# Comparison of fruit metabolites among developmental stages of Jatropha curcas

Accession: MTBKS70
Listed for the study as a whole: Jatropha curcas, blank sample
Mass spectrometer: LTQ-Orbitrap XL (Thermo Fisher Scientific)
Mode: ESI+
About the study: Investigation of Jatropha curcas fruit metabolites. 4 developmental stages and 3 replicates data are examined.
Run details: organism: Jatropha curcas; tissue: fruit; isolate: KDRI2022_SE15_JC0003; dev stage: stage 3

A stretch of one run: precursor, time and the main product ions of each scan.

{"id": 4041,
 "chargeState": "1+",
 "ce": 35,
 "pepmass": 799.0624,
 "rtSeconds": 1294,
 "mzs": [780.963,463.053,338.037,337.024,319.041,300.987,275.165,273.083],
 "intensities": [10.36,5.40,11.23,100.00,10.63,4.05,5.35,6.87]}

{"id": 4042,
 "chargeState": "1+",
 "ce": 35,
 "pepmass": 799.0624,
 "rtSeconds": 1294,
 "mzs": [780.951,463.006,338.061,336.994,319.081,301.040,275.024,273.032],
 "intensities": [10.42,5.49,12.35,100.00,10.88,4.36,4.61,4.97]}

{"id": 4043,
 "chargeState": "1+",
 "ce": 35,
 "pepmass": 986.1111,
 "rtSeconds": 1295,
 "mzs": [798.927,780.979],
 "intensities": [100.00,4.64]}

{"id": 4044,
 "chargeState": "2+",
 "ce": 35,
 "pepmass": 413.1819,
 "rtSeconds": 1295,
 "mzs": [739.198,738.210,678.279,644.255,404.340,399.888,399.252,396.176,391.274,390.404,381.201,249.069],
 "intensities": [6.16,16.60,4.86,4.80,44.60,11.10,28.81,9.59,5.55,100.00,5.14,5.68]}

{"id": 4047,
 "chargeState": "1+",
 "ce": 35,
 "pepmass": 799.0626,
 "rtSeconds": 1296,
 "mzs": [780.958,463.021,338.079,336.990,319.072,275.087,273.019],
 "intensities": [10.30,5.64,12.89,100.00,10.39,5.38,6.20]}

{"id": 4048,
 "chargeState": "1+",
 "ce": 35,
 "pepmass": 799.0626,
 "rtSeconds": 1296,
 "mzs": [780.975,463.022,338.025,336.997,318.999,275.017,273.053,245.055],
 "intensities": [10.57,5.14,13.72,100.00,9.67,4.97,6.01,4.29]}

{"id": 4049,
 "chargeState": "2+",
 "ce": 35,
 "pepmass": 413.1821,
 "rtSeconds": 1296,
 "mzs": [739.204,738.144,644.257,404.330,399.387,396.230,390.469,381.415,249.047],
 "intensities": [6.35,14.70,4.72,45.87,29.54,8.21,100.00,8.30,5.08]}

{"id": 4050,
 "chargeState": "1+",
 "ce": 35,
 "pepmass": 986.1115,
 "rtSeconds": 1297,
 "mzs": [798.958,781.006],
 "intensities": [100.00,4.08]}

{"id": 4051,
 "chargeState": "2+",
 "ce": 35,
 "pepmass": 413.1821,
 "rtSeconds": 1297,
 "mzs": [739.157,738.163,644.181,404.335,399.312,396.206,390.385,381.325,249.096],
 "intensities": [7.41,18.69,4.34,55.76,41.19,10.31,100.00,7.91,6.36]}

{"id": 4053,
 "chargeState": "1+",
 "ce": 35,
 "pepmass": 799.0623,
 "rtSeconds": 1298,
 "mzs": [780.995,463.014,338.188,337.034,319.022,275.157,273.056],
 "intensities": [11.61,5.11,11.05,100.00,9.74,5.36,5.67]}

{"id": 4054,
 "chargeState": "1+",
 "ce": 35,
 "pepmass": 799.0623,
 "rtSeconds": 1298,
 "mzs": [780.995,463.031,338.024,337.029,319.065,275.130,273.034],
 "intensities": [10.86,5.27,12.71,100.00,10.21,4.39,5.35]}

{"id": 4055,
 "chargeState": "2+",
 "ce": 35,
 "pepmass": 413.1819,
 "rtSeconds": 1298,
 "mzs": [739.212,738.171,644.199,404.323,399.375,396.243,391.312,390.405,381.422,249.200],
 "intensities": [6.82,16.31,6.08,50.78,36.62,8.53,6.78,100.00,7.94,4.28]}
